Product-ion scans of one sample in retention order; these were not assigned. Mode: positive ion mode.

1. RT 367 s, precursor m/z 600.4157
104.108	151
145.051	123
235.154	123
389.135	123
402.016	132
437.191	214
439.209	132
477.164	126
501.794	123
533.270	392
581.385	132
582.396	999
583.405	683
584.474	156

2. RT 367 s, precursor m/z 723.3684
121.101	181
127.039	181
187.144	181
231.182	189
294.299	181
302.139	185
325.202	212
349.069	193
358.175	311
387.986	197
410.202	220
437.194	999
439.205	287
453.159	283

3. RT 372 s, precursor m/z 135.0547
76.955	55
87.921	67
106.062	477
116.932	522
120.078	999

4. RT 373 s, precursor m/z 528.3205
97.102	460
186.955	500
191.111	460
192.213	480
215.183	569
230.227	480
234.892	480
240.084	589
241.038	519
241.913	490
281.124	509
285.242	999
331.155	460
378.309	500

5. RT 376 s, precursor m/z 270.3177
98.987	330
109.067	323
115.027	406
141.042	293
145.039	323
150.949	330
156.177	346
158.191	992
192.876	285
200.998	390
208.008	323
211.047	315
242.917	586
270.314	999

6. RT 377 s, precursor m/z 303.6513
104.109	361
135.920	353
158.046	430
175.146	346
182.981	400
183.011	415
184.072	999
185.076	369
197.123	353
224.077	438
226.021	392
240.100	392
252.907	392
301.164	377

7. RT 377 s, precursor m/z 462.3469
67.012	876
97.062	753
104.110	999
173.051	789
200.065	929
225.029	806
241.149	841
252.123	736
302.146	753
325.163	753
349.121	771
371.399	753
377.361	753
396.290	753

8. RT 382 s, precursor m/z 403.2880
101.007	567
109.998	496
133.097	464
135.085	456
145.099	431
155.080	464
183.118	647
185.131	591
211.150	448
215.174	999
247.192	440
293.220	631
311.233	503
368.204	583

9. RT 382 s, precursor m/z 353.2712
80.034	437
100.107	403
123.018	428
153.091	378
161.034	445
161.134	369
177.159	369
182.118	411
197.079	411
201.159	369
206.150	369
242.280	999
263.238	411
273.189	386

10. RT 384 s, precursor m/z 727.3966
95.082	555
127.051	747
161.135	999
169.104	585
175.113	717
175.149	696
211.153	596
223.147	999
241.151	555
251.176	666
293.229	999
311.244	686
312.246	858
403.292	646

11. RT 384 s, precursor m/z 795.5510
285.166	198
347.257	186
398.826	186
407.184	194
480.871	165
513.769	161
552.503	198
593.794	186
624.244	182
625.244	165
653.999	182
675.370	178
715.949	202
795.542	999

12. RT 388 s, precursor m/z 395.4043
123.040	588
133.934	509
140.144	999
141.144	421
246.123	509
257.866	411
289.075	490
289.112	460
305.171	411
317.181	450
322.835	490
338.142	558
375.141	401
393.203	421

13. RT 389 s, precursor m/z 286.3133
98.948	806
104.107	746
131.001	999
132.084	761
144.960	761
147.104	806
155.946	791
173.028	746
178.962	746
185.006	806
207.899	835
218.103	746
274.879	806
275.007	791

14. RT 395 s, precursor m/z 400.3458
136.927	754
169.107	789
177.133	964
180.109	771
185.079	824
193.017	754
200.152	736
215.007	736
246.826	771
262.995	754
296.289	876
299.181	999
310.267	754
371.204	771

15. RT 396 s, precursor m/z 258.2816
95.088	282
136.932	304
140.915	244
154.943	271
158.106	261
170.093	250
171.103	999
172.110	391
184.110	255
194.847	271
216.946	282
230.998	244
243.138	266
256.205	266

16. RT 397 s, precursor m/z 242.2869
107.085	484
119.092	608
120.087	999
122.073	453
123.082	422
132.039	639
135.091	566
160.984	536
162.085	587
167.032	474
170.092	546
177.019	474
191.938	566
198.136	422

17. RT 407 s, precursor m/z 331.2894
95.088	431
104.107	469
119.090	371
162.947	999
176.027	386
184.076	885
190.990	379
205.065	416
210.972	371
213.018	462
228.954	333
256.886	318
289.146	325
301.012	348

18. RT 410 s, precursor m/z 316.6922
109.079	813
123.117	779
137.129	880
158.038	830
163.949	863
184.072	965
210.045	779
221.940	880
240.029	999
249.132	880
254.070	796
270.327	863
291.703	796
296.296	847

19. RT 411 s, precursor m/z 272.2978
104.106	999
117.059	380
136.933	801
144.093	341
146.970	341
162.954	412
168.073	349
171.106	611
174.983	396
182.994	436
211.024	341
212.150	373
270.222	579
270.317	349

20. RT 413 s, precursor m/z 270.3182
119.085	614
123.078	571
150.949	528
156.100	557
163.072	642
164.024	757
171.105	999
172.108	628
185.122	585
196.983	514
198.013	657
198.963	514
203.046	500
239.098	542

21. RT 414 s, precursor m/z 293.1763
90.079	937
109.100	718
130.022	796
130.043	765
160.132	780
167.045	749
167.122	734
184.119	968
195.055	859
195.127	765
201.040	734
210.091	999
240.104	780
242.065	780

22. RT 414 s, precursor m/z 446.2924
167.030	999
177.058	574
191.177	597
202.043	528
210.077	562
211.102	597
219.085	643
229.086	540
354.156	528
383.158	540
398.270	942
403.298	597
416.277	678
437.096	562

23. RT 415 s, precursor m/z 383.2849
125.062	725
135.118	363
138.064	333
161.100	303
163.108	761
175.115	309
179.143	999
181.117	714
233.013	297
250.191	369
270.316	886
280.890	309
293.136	303
293.212	452

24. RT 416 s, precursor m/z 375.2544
109.107	353
121.105	244
168.071	335
207.071	402
219.041	311
225.041	335
231.209	311
234.995	250
261.149	250
283.968	250
295.917	366
359.257	280
373.218	268
375.249	999

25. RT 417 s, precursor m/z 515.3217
104.108	261
109.107	161
118.121	154
125.082	161
209.083	148
286.300	161
322.124	154
340.158	151
360.058	158
369.837	151
387.238	208
457.263	634
457.299	201
515.319	999

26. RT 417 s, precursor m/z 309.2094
133.079	344
135.077	358
149.067	303
161.098	448
175.115	317
184.069	999
187.113	358
188.920	317
204.018	310
206.779	344
209.869	324
223.152	338
244.948	331
247.080	331

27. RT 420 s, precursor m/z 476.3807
72.995	504
123.042	430
133.063	476
135.115	738
162.112	439
193.081	523
281.134	476
324.327	924
332.940	420
339.291	999
378.158	467
415.252	448
433.289	430
474.297	458

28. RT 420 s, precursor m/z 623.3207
160.054	435
185.030	395
196.071	379
270.311	999
283.017	435
291.156	395
301.137	395
341.314	669
443.251	669
453.225	419
486.338	403
565.329	379
621.440	379
623.312	991

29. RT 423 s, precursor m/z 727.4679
123.038	141
301.143	111
316.174	119
341.268	125
345.153	127
389.276	125
411.137	125
469.297	190
470.259	111
561.172	138
561.757	116
714.660	133
725.426	122
727.462	999

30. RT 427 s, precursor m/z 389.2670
133.102	519
149.028	999
225.044	634
226.048	480
227.031	576
255.112	490
264.168	615
285.176	490
300.895	461
305.243	547
306.165	509
345.220	509
363.297	480
387.116	471

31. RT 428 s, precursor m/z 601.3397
123.038	220
127.122	211
209.118	191
221.144	195
268.278	195
292.241	207
332.235	568
333.241	323
341.302	999
342.309	265
459.315	216
517.343	228
559.156	191
598.391	336

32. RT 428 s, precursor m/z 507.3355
104.107	42
124.997	31
184.072	39
235.096	23
243.119	24
262.102	22
263.160	22
329.975	31
335.224	23
404.942	30
415.001	23
467.287	23
505.336	41
507.329	999

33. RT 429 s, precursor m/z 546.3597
104.108	611
133.095	369
170.910	337
208.001	573
247.126	344
247.207	516
248.207	350
319.222	344
341.303	999
384.899	318
391.046	363
407.220	331
444.249	356
487.273	903

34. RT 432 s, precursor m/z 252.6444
113.056	167
118.922	397
122.916	178
136.931	999
154.941	613
162.947	198
178.941	185
190.961	265
191.095	185
192.955	313
199.146	164
203.117	164
209.155	181
230.151	191

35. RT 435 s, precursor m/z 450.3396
174.880	161
183.057	164
207.073	168
221.991	168
227.001	174
230.904	161
333.198	213
358.292	255
376.290	171
389.299	206
432.327	999
432.378	180
433.326	280
448.299	164

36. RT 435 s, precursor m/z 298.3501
47.920	396
109.100	314
118.922	578
125.097	377
132.039	358
136.929	999
143.006	320
154.943	547
172.951	283
174.954	283
177.981	289
184.114	295
192.959	327
238.167	289

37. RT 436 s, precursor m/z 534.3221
74.929	307
109.065	500
109.105	346
120.966	301
207.996	636
300.826	295
333.213	307
365.298	386
367.343	290
429.277	380
447.285	999
448.294	749
531.383	664
532.373	414

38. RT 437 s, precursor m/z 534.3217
155.046	237
179.118	269
222.991	350
237.131	296
294.308	372
361.170	237
447.285	999
448.060	273
448.289	246
459.247	309
473.294	296
531.385	237
532.394	354
534.319	546

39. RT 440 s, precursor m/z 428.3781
111.118	686
135.117	671
166.087	850
184.995	999
198.091	805
226.974	701
241.010	671
267.149	731
303.167	701
311.295	775
316.178	731
324.327	671
343.259	686
428.372	716

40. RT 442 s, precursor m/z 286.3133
104.105	999
108.082	360
109.105	346
112.075	338
123.938	338
137.956	376
155.050	413
156.971	346
179.083	383
197.982	368
198.975	338
203.177	360
239.013	406
284.330	436

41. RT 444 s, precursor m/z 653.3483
226.162	504
243.949	485
301.172	495
307.110	702
349.169	534
362.217	534
473.310	564
478.182	603
513.237	465
532.369	682
550.174	603
591.342	475
593.306	534
653.343	999

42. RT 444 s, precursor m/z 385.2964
97.061	259
108.088	269
125.058	217
151.980	217
204.074	217
228.936	223
239.130	243
263.067	228
263.254	223
282.872	248
302.943	228
341.194	233
383.222	280
385.297	999

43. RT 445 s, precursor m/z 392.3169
109.100	397
119.083	361
136.932	411
180.149	354
248.226	347
249.114	347
253.142	397
262.174	574
263.181	496
272.144	354
276.192	475
335.239	361
350.835	369
390.252	999

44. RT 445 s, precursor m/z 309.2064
70.068	584
104.108	556
118.927	443
135.084	471
136.930	923
146.970	471
171.116	462
183.067	452
183.998	452
188.993	471
236.052	471
239.027	999
242.093	500
251.119	500

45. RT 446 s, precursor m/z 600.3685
104.108	999
301.081	210
341.302	268
349.312	308
390.176	210
390.275	219
473.302	887
474.301	571
532.374	602
532.510	210
533.385	312
534.382	285
566.357	219
598.390	219

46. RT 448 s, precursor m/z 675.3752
163.155	189
190.074	178
296.231	193
347.209	200
349.176	999
350.179	578
351.685	207
361.268	222
392.310	251
405.719	207
479.405	193
524.320	211
542.027	189
615.467	178

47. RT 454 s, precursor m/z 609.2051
107.087	285
235.133	346
253.104	290
313.156	279
331.224	296
405.724	290
532.165	614
533.185	865
549.184	999
550.174	586
553.331	441
568.191	318
593.192	385
607.398	290

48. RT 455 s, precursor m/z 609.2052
123.045	383
141.092	518
221.141	541
235.133	390
272.176	406
350.037	428
425.137	406
458.720	406
520.036	451
549.172	931
550.178	999
577.193	398
593.182	586
609.197	428

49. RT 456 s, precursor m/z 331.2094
112.989	437
128.949	874
133.973	936
145.103	604
148.121	770
189.127	999
203.103	895
204.034	687
226.021	708
233.929	500
246.117	978
257.134	936
271.300	458
329.191	624

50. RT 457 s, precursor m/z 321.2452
90.961	792
95.084	982
109.107	896
120.061	879
129.064	655
133.102	740
140.065	672
158.108	603
162.057	982
182.016	655
204.151	792
241.156	999
254.963	603
262.173	655

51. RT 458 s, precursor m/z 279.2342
95.090	586
107.089	532
118.121	500
133.104	576
135.089	543
143.087	489
149.026	999
155.085	858
155.971	543
162.950	543
178.079	554
181.100	608
198.980	532
205.091	500

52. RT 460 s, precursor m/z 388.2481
111.080	504
123.042	394
123.095	385
142.101	376
157.101	376
176.101	412
187.148	431
196.091	449
201.046	486
204.123	376
247.220	394
269.118	486
341.181	999
345.191	422

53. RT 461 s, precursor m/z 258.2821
91.052	409
99.043	438
102.086	380
114.009	419
118.918	457
120.084	419
129.028	380
150.133	390
161.022	390
200.925	409
219.094	495
243.172	380
254.959	466
256.262	999

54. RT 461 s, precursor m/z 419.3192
111.113	340
145.098	307
171.061	371
205.165	352
251.094	295
254.055	359
289.139	320
309.127	999
319.119	320
329.184	314
380.251	288
383.191	307
401.301	429
417.300	359

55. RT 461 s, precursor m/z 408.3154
121.109	434
123.115	452
140.068	469
150.026	452
150.094	469
185.128	426
280.256	408
293.136	408
307.030	417
323.081	408
345.191	539
350.269	999
376.278	452
378.298	530

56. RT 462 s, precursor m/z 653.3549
107.944	317
133.100	435
176.085	263
263.180	269
347.189	634
351.185	301
355.165	274
376.214	306
457.550	290
575.315	301
576.317	311
593.325	714
635.331	370
653.346	999

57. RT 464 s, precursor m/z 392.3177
149.023	574
159.116	435
191.833	455
217.196	425
238.158	425
243.117	475
261.188	564
262.174	999
271.009	415
271.143	465
283.120	504
290.209	445
302.887	455
325.200	425

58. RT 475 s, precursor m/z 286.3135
91.060	514
117.069	942
118.073	533
123.124	466
127.131	457
131.094	495
143.089	676
147.124	457
157.101	999
185.117	428
187.145	485
224.131	466
245.134	428
245.181	523

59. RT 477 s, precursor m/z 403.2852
140.011	428
165.073	542
165.170	457
183.070	428
227.117	523
233.112	438
263.211	438
263.722	428
288.168	514
343.197	999
345.220	523
384.370	476
401.222	457
401.313	828

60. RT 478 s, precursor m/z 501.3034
113.000	999
119.083	423
136.083	432
137.134	423
152.154	466
163.112	423
169.027	863
228.096	787
297.185	559
302.191	440
305.247	466
348.185	474
389.306	737
485.327	728

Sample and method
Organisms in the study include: Acropora, Porites
Acquired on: maXis
Preparation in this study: Tissue discs extracted in 70% methanol/30% water; Bruker maXis qTOF, water-acetonitrile gradient with 0.1% formic acid, 0.5 ml/min, positive mode data-dependent MS/MS.
Setting: Malden island
Transect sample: A
Material: coral or algae tissue disc
Method: maXis qTOF positive mode
Extract: 70% methanol
Title: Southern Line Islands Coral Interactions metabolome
